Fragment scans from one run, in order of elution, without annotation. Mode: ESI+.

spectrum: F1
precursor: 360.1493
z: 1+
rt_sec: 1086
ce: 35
peaks:
  145.0168: 0.05
  163.0263: 0.10
  180.1391: 0.10
  198.0027: 0.10
  289.0600: 0.10
  306.8821: 0.11
  324.1437: 0.14
  324.8994: 1.00
  341.7102: 0.12
  342.8200: 0.93

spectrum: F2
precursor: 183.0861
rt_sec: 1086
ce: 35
peaks:
  129.0159: 0.10
  141.9451: 0.13
  146.9635: 0.62
  164.9218: 1.00

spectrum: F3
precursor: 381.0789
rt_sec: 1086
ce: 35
peaks:
  130.0469: 0.22
  201.0184: 0.87
  219.0721: 0.89
  252.1270: 0.08
  265.0886: 0.05
  275.0040: 0.06
  279.1280: 0.06
  291.1331: 0.24
  293.1631: 0.07
  297.0543: 0.08
  319.0763: 0.69
  320.1689: 0.09
  321.1113: 0.08
  334.9930: 0.04
  344.9622: 0.21
  351.0791: 0.06
  362.8660: 1.00

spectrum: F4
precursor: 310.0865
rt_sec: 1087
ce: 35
peaks:
  163.9336: 0.24
  180.9766: 1.00
  235.0102: 0.15
  291.9580: 0.08

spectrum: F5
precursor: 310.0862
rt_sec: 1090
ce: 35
peaks:
  164.0151: 0.25
  180.9214: 1.00
  234.9956: 0.15
  292.0597: 0.06

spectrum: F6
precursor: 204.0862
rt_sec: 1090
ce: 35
peaks:
  59.9636: 0.81
  84.9557: 0.20
  95.9058: 0.15
  113.9281: 0.68
  125.9544: 0.59
  126.8809: 0.08
  137.9669: 0.26
  143.9516: 0.23
  145.0474: 0.74
  149.9986: 0.07
  156.0536: 0.30
  157.9960: 0.18
  162.1527: 0.14
  163.0013: 0.12
  167.9945: 1.00
  180.8611: 0.06
  186.1051: 0.98
  187.1042: 0.26

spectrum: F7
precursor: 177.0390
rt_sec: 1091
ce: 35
peaks:
  94.9057: 0.05
  128.9516: 0.07
  140.8753: 1.00

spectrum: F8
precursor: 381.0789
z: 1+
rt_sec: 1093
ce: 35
peaks:
  182.1064: 0.10
  200.9905: 1.00
  216.1437: 0.08
  218.9828: 0.99
  250.8104: 0.11
  252.0417: 0.08
  260.9437: 0.07
  267.3164: 0.07
  275.1023: 0.21
  290.1178: 0.15
  291.1556: 0.43
  319.1021: 0.59
  320.7964: 0.24
  335.2298: 0.11
  345.0446: 0.08
  353.0641: 0.15
  362.3839: 0.12
  363.0497: 0.81

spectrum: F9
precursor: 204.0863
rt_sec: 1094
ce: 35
peaks:
  59.9079: 0.58
  95.8894: 0.26
  113.9538: 0.59
  125.9345: 0.46
  137.9154: 0.16
  144.1004: 0.20
  144.9922: 0.49
  155.9865: 0.25
  158.0372: 0.21
  162.0643: 0.16
  162.9505: 0.10
  167.9802: 1.00
  176.0017: 0.06
  180.9928: 0.06
  186.0356: 0.76
  187.0484: 0.29
  189.0715: 0.05
  194.7789: 0.05

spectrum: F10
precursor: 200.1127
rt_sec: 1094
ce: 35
peaks:
  97.0494: 0.05
  126.0636: 0.08
  128.0543: 0.06
  130.1320: 0.06
  136.0751: 0.04
  140.0262: 0.12
  151.9773: 0.13
  154.1414: 0.07
  158.0819: 0.05
  158.7995: 0.08
  164.1403: 0.17
  170.0364: 0.05
  172.0454: 0.20
  181.9408: 1.00
  183.0074: 0.41

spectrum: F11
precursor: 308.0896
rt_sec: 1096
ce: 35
peaks:
  162.0169: 0.24
  178.9967: 1.00
  233.0623: 0.16
  290.0543: 0.08

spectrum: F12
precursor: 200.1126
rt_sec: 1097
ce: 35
peaks:
  83.9589: 0.06
  94.0415: 0.05
  98.1352: 0.05
  121.9432: 0.06
  136.0954: 0.04
  139.9973: 0.08
  152.1230: 0.07
  154.0534: 0.26
  158.0538: 0.05
  164.0964: 0.14
  170.1846: 0.07
  171.9813: 0.10
  181.9751: 1.00
  183.0030: 0.56
  191.0761: 0.05

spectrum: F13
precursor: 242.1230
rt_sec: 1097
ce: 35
peaks:
  83.9228: 0.20
  129.0872: 0.08
  144.0596: 0.27
  168.1772: 0.06
  169.9232: 0.05
  172.0719: 0.05
  176.9049: 0.12
  182.9192: 0.35
  195.9931: 1.00
  197.0685: 0.45
  200.1697: 0.08
  200.9157: 0.10
  205.1111: 0.05
  207.0876: 0.06
  213.1449: 0.05
  214.1379: 0.12
  223.8712: 0.99
  224.9576: 0.45

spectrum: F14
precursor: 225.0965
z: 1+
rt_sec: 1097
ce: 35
peaks:
  105.0415: 0.09
  109.0042: 0.10
  127.0312: 0.05
  147.1587: 0.08
  160.9982: 0.04
  162.8639: 0.06
  169.1172: 0.06
  179.1969: 0.10
  179.9420: 0.07
  184.0755: 0.15
  189.0057: 0.16
  197.0723: 0.21
  207.0028: 1.00
  209.0430: 0.63
  210.9525: 0.09

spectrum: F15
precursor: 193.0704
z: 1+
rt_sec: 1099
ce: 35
peaks:
  128.9904: 0.10
  146.8852: 1.00
  156.9099: 0.44
  164.9048: 0.11
  174.9725: 0.23

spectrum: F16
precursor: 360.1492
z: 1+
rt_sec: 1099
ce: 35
peaks:
  127.0501: 0.05
  167.0016: 0.04
  199.1222: 0.09
  227.8838: 0.05
  284.8889: 0.04
  290.0179: 0.05
  299.1591: 0.06
  301.0680: 0.17
  306.6777: 0.08
  307.7312: 0.08
  325.7929: 0.78
  342.9719: 0.49
  343.7493: 1.00

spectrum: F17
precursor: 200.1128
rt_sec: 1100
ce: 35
peaks:
  83.9900: 0.04
  94.9533: 0.05
  111.0426: 0.05
  121.9397: 0.10
  126.0411: 0.05
  139.9394: 0.04
  152.0526: 0.06
  154.1335: 0.25
  158.0544: 0.08
  159.1033: 0.08
  164.0376: 0.12
  172.0079: 0.10
  181.9276: 1.00
  182.9801: 0.55
  191.0698: 0.16

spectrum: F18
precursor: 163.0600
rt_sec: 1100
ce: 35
peaks:
  85.0144: 0.10
  88.9752: 0.08
  102.9403: 0.24
  106.9871: 0.29
  115.0545: 0.05
  116.8648: 1.00
  120.0926: 0.09
  120.9767: 0.22
  126.8971: 0.09
  131.0329: 0.06
  135.0188: 0.25
  145.0278: 0.78

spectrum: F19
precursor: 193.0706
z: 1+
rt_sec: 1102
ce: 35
peaks:
  129.0085: 0.09
  146.8925: 1.00
  156.9336: 0.41
  164.8010: 0.11
  174.9165: 0.20

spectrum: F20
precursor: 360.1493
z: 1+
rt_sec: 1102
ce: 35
peaks:
  128.1556: 0.08
  186.8997: 0.04
  193.0526: 0.07
  198.1437: 0.06
  198.9346: 0.10
  270.9157: 0.21
  272.8216: 0.19
  289.6931: 0.32
  300.1605: 0.06
  301.1160: 0.12
  313.1573: 0.07
  314.7490: 0.17
  325.1028: 0.32
  325.9604: 0.58
  341.0716: 0.06
  342.2675: 0.08
  343.3763: 1.00
  344.2907: 0.05

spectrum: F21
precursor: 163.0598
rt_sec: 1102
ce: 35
peaks:
  60.9535: 0.08
  84.9870: 0.08
  88.9993: 0.06
  103.0258: 0.21
  106.9124: 0.32
  116.9550: 1.00
  121.0595: 0.22
  126.9165: 0.10
  131.1125: 0.05
  134.9436: 0.35
  145.0013: 0.88

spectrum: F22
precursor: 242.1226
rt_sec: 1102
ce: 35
peaks:
  84.0215: 0.28
  85.0349: 0.06
  125.9670: 0.08
  128.0525: 0.40
  144.0161: 0.11
  145.1083: 0.07
  149.9928: 0.13
  152.0792: 0.07
  154.1252: 0.06
  177.0279: 0.14
  183.0045: 0.39
  196.0386: 1.00
  197.0188: 0.49
  206.7731: 0.06
  213.0103: 0.07
  213.9981: 0.06
  224.0461: 0.78
  224.8257: 0.35

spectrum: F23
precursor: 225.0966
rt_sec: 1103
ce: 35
peaks:
  105.0385: 0.09
  147.0035: 0.17
  161.0346: 0.04
  164.8973: 0.11
  179.1096: 0.18
  180.0437: 0.07
  183.8456: 0.15
  189.0985: 0.15
  197.0346: 0.11
  204.1350: 0.13
  207.0388: 1.00
  207.9924: 0.09
  209.0628: 0.69
  211.0684: 0.06

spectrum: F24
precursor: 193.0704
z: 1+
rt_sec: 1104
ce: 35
peaks:
  128.9805: 0.08
  146.8552: 1.00
  156.9510: 0.43
  164.8313: 0.08
  174.9428: 0.23

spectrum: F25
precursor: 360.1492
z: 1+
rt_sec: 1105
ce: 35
peaks:
  145.0502: 0.04
  146.9538: 0.04
  181.1935: 0.09
  211.0609: 0.06
  255.2472: 0.06
  264.8152: 0.07
  271.0901: 0.05
  273.1629: 0.08
  289.0421: 0.07
  290.0555: 0.11
  301.0548: 0.16
  325.2951: 0.25
  325.9444: 0.52
  330.8286: 0.07
  343.1437: 1.00
  343.8898: 0.78

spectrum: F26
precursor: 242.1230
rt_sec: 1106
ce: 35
peaks:
  84.0062: 0.28
  84.9554: 0.07
  128.0164: 0.21
  128.9644: 0.31
  141.1238: 0.07
  144.1285: 0.28
  145.0971: 0.12
  177.0344: 0.11
  177.9874: 0.06
  183.1296: 0.29
  196.1033: 0.90
  197.0963: 0.70
  198.0964: 0.12
  206.0967: 0.07
  207.0101: 0.13
  223.8925: 1.00
  224.9265: 0.72
  233.0274: 0.06

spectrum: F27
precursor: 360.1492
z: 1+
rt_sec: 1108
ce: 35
peaks:
  127.0816: 0.05
  162.8819: 0.08
  180.1041: 0.06
  198.1321: 0.07
  288.7230: 0.18
  300.0319: 0.04
  306.7843: 0.10
  311.9904: 0.05
  324.0507: 0.19
  324.9649: 1.00
  342.8699: 0.92

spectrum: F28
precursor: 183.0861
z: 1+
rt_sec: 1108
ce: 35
peaks:
  128.9921: 0.11
  141.9553: 0.14
  146.9471: 0.60
  164.9532: 1.00

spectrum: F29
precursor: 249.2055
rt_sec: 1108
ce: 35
peaks:
  100.9725: 0.05
  114.8457: 0.33
  172.8957: 1.00
  174.9332: 0.11
  193.2008: 0.04
  230.9708: 0.34
  232.0362: 0.04

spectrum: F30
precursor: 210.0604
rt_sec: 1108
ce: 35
peaks:
  174.9930: 0.05
  192.8125: 1.00

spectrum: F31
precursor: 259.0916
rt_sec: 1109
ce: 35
peaks:
  129.9262: 1.00

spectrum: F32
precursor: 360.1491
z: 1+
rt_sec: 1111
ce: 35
peaks:
  127.0239: 0.04
  162.9569: 0.07
  180.1429: 0.05
  198.1130: 0.09
  288.8834: 0.15
  300.1036: 0.05
  306.8777: 0.10
  324.1595: 0.15
  324.8823: 1.00
  342.7614: 0.87

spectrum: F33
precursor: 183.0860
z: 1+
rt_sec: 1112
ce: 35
peaks:
  129.0278: 0.10
  142.0070: 0.11
  146.9826: 0.56
  164.9434: 1.00

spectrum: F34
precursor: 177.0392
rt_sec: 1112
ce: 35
peaks:
  95.0261: 0.05
  128.9981: 0.06
  140.9021: 1.00

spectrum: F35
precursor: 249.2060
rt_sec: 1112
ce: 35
peaks:
  100.9135: 0.08
  114.9431: 0.38
  116.9569: 0.11
  172.9439: 1.00
  174.9003: 0.08
  230.9954: 0.29
  232.0759: 0.06

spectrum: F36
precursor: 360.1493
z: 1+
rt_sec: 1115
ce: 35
peaks:
  127.0067: 0.05
  162.9377: 0.12
  180.0780: 0.08
  197.9963: 0.08
  258.8068: 0.06
  276.7985: 0.07
  288.9338: 0.12
  300.1080: 0.11
  306.8918: 0.23
  324.3136: 0.66
  325.0015: 0.95
  342.1572: 0.29
  342.8884: 1.00

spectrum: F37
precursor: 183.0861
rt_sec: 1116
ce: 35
peaks:
  128.9707: 0.10
  141.9904: 0.12
  146.9865: 0.57
  164.9922: 1.00

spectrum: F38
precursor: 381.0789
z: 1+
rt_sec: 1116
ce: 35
peaks:
  201.0307: 0.62
  205.1926: 0.06
  218.9995: 1.00
  232.9701: 0.04
  250.9969: 0.06
  252.2152: 0.11
  274.9433: 0.07
  286.1754: 0.05
  291.0703: 0.12
  318.9918: 0.43
  321.1289: 0.10
  334.8232: 0.08
  344.4075: 0.07
  345.1312: 0.16
  362.9178: 0.95

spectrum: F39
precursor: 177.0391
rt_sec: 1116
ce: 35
peaks:
  94.8728: 0.05
  128.9669: 0.07
  140.9092: 1.00

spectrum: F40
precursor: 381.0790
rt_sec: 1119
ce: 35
peaks:
  130.0505: 0.20
  171.0610: 0.06
  200.9429: 1.00
  219.0012: 0.69
  248.1284: 0.06
  277.0194: 0.06
  283.0466: 0.05
  290.1403: 0.07
  291.0043: 0.15
  314.0196: 0.06
  319.0933: 0.46
  320.9926: 0.08
  350.7206: 0.05
  362.9762: 0.72
  365.1408: 0.06

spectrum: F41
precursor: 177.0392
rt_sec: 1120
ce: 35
peaks:
  94.9478: 0.05
  128.9654: 0.06
  140.9621: 1.00
  158.8251: 0.05

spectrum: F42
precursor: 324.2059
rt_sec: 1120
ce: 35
peaks:
  268.1733: 1.00

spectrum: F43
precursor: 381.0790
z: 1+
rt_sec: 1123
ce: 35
peaks:
  130.0563: 0.06
  182.0567: 0.06
  200.9230: 0.66
  219.0846: 0.60
  247.1216: 0.07
  251.0088: 0.17
  252.2124: 0.08
  265.0535: 0.05
  268.9501: 0.07
  290.6859: 0.10
  319.0162: 0.43
  335.0160: 0.04
  337.0792: 0.13
  345.0599: 0.05
  363.0243: 1.00

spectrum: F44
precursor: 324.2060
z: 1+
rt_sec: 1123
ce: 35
peaks:
  268.1885: 1.00

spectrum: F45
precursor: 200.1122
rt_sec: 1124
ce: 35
peaks:
  83.9247: 0.06
  97.0076: 0.11
  98.0418: 0.12
  108.0491: 0.10
  111.1419: 0.07
  122.0459: 0.16
  126.0710: 0.12
  138.1195: 0.08
  140.0150: 0.06
  145.9733: 0.05
  152.0619: 0.10
  153.9554: 0.19
  158.0122: 0.06
  164.1481: 0.16
  172.0154: 0.25
  182.0453: 1.00
  183.0279: 0.63
  191.1006: 0.11

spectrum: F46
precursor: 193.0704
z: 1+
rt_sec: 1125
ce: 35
peaks:
  128.9747: 0.09
  146.8705: 1.00
  156.8631: 0.39
  163.0379: 0.04
  165.0499: 0.08
  174.9823: 0.18

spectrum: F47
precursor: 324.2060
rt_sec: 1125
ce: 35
peaks:
  268.1826: 1.00

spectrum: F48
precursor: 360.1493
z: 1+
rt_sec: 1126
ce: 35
peaks:
  133.0695: 0.10
  164.1595: 0.06
  167.0938: 0.07
  181.0451: 0.10
  210.8825: 0.07
  271.1804: 0.09
  277.3083: 0.25
  284.9163: 0.18
  289.7247: 0.17
  301.2549: 0.11
  314.7586: 0.18
  317.2512: 0.08
  320.0081: 0.06
  325.0057: 0.14
  325.9715: 0.60
  330.9458: 0.08
  343.0162: 1.00
  343.8289: 0.86

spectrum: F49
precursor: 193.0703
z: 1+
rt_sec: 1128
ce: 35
peaks:
  128.9232: 0.10
  147.0027: 1.00
  156.9469: 0.45
  162.9922: 0.04
  164.8552: 0.12
  175.0288: 0.22

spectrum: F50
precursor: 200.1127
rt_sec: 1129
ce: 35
peaks:
  71.9922: 0.05
  84.0540: 0.06
  111.0476: 0.04
  112.1291: 0.04
  128.0246: 0.04
  130.1044: 0.06
  135.9187: 0.09
  140.0524: 0.06
  152.1422: 0.17
  154.0641: 0.26
  158.1300: 0.05
  158.9434: 0.09
  163.9608: 0.16
  170.1814: 0.08
  172.0820: 0.16
  181.9672: 1.00
  183.0085: 0.47
  191.0306: 0.12

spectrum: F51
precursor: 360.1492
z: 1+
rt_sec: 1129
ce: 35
peaks:
  144.8150: 0.07
  198.9878: 0.07
  211.0693: 0.07
  269.0951: 0.09
  271.1571: 0.14
  273.2143: 0.11
  289.9666: 0.31
  294.1168: 0.07
  298.2673: 0.08
  301.0599: 0.06
  305.6666: 0.07
  307.6940: 0.14
  313.2088: 0.11
  317.1737: 0.14
  325.7872: 1.00
  330.7498: 0.14
  343.0471: 0.81
  343.8905: 0.46

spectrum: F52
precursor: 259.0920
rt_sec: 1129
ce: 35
peaks:
  129.9205: 1.00
  241.0886: 0.04

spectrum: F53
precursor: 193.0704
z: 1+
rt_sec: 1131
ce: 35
peaks:
  128.9675: 0.09
  146.8445: 1.00
  156.8983: 0.42
  174.9139: 0.25

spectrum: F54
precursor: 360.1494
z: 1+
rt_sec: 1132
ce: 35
peaks:
  136.1020: 0.04
  149.1422: 0.05
  198.1434: 0.09
  199.0383: 0.10
  211.1198: 0.08
  227.0233: 0.08
  289.9281: 0.08
  294.2191: 0.09
  301.0090: 0.18
  319.2695: 0.05
  325.1088: 0.07
  325.9363: 1.00
  343.0373: 0.73
  343.9756: 0.55

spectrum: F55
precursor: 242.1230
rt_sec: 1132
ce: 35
peaks:
  84.0847: 0.23
  128.0409: 0.20
  129.1220: 0.05
  144.0413: 0.08
  145.1171: 0.06
  177.0842: 0.17
  182.1458: 0.06
  183.0294: 0.44
  188.9580: 0.08
  196.0069: 0.75
  197.0848: 0.30
  198.1537: 0.06
  200.9850: 0.13
  206.0863: 0.15
  206.9490: 0.12
  214.1103: 0.22
  223.9643: 1.00
  224.9868: 0.28

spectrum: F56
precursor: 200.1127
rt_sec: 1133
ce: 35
peaks:
  81.0340: 0.06
  83.0777: 0.07
  83.9840: 0.07
  96.8939: 0.06
  121.9019: 0.19
  126.1068: 0.05
  136.1283: 0.10
  140.0587: 0.07
  152.0396: 0.14
  154.0243: 0.22
  157.1048: 0.05
  157.9520: 0.05
  164.1841: 0.22
  164.8742: 0.06
  170.0869: 0.17
  172.0329: 0.18
  181.9776: 1.00
  183.0076: 0.64

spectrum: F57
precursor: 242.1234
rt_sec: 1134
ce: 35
peaks:
  83.9553: 0.13
  144.0650: 0.07
  145.0077: 0.04
  152.1125: 0.05
  160.9259: 0.05
  176.9981: 0.11
  183.0647: 0.24
  196.0149: 0.66
  197.1609: 0.29
  199.8934: 0.09
  214.2169: 0.08
  223.9584: 1.00
  225.0546: 0.27

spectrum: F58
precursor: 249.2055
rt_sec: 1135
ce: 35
peaks:
  100.9169: 0.05
  116.9038: 0.12
  172.9579: 1.00
  174.9822: 0.05
  189.0809: 0.07
  203.0190: 0.05
  204.0546: 0.05
  230.9786: 0.34

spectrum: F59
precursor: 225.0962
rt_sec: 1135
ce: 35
peaks:
  125.0097: 0.05
  136.9145: 0.05
  147.0224: 0.14
  151.1074: 0.10
  161.1722: 0.04
  165.1589: 0.10
  167.0519: 0.07
  169.1136: 0.05
  179.0870: 0.14
  183.9842: 0.15
  189.1074: 0.18
  194.9393: 0.08
  197.0614: 0.21
  204.2268: 0.04
  206.9670: 1.00
  208.2231: 0.25
  208.9650: 0.70
  211.0437: 0.12

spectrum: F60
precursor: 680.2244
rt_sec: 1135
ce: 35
peaks:
  210.9188: 0.14
  255.0061: 0.16
  272.8335: 0.17
  286.8895: 0.32
  298.7714: 0.45
  299.3718: 0.16
  313.3478: 0.11
  364.7815: 1.00
  376.9719: 0.09
  470.2128: 0.19
  470.9405: 0.15
  472.8532: 0.26
  487.2050: 0.27
  496.9006: 0.33
  498.0767: 0.50
  548.0477: 0.14
  661.8251: 0.16
  662.7087: 0.44

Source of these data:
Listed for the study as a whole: Petroselinum crispum, blank sample
MS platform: LTQ-FT (Thermo Fisher Scientific)
This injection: cultivar: Paramount; organism: Petroselinum crispum; tissue: shoot; treatment: greenhouse grown, 34S labeled
Study: LC-MS analysis of parsley
